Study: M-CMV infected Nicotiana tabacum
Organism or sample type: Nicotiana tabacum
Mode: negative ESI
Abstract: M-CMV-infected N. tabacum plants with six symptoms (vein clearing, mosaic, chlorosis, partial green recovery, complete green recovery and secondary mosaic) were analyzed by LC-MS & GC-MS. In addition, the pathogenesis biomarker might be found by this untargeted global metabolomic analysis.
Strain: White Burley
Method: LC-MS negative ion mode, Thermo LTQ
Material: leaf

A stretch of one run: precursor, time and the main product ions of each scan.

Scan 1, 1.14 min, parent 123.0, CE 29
peak_list = [(77.9,27),(101.9,1),(104.9,5),(122.8,100)]

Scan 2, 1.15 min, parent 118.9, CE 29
peak_list = [(58.0,2),(58.8,3),(73.6,5),(74.8,16),(76.0,1),(85.9,2),(88.0,1),(89.8,7),(99.8,1),(100.9,13),(119.0,100)]

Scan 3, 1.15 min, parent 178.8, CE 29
peak_list = [(88.9,7),(118.7,5),(134.2,8),(134.9,100),(142.9,11),(160.9,21)]

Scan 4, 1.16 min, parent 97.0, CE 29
peak_list = [(52.7,2),(96.7,100)]

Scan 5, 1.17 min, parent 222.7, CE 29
peak_list = [(178.0,15),(178.7,100),(209.0,9),(222.9,6)]

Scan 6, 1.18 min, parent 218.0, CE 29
peak_list = [(120.7,100)]

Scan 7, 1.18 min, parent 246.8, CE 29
peak_list = [(160.9,34),(203.0,100)]

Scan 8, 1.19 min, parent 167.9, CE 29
peak_list = [(123.9,100),(147.9,68)]

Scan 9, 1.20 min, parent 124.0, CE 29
peak_list = [(61.8,100),(79.2,23),(79.8,58),(123.8,10)]

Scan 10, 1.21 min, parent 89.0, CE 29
peak_list = [(70.9,1),(74.9,1),(75.9,1),(88.7,100)]

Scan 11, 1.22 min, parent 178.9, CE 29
peak_list = [(88.8,4),(118.9,9),(134.8,100),(135.9,4),(142.8,8),(160.9,19),(163.0,37)]

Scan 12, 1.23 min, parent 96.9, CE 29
peak_list = [(52.7,2),(96.8,100)]
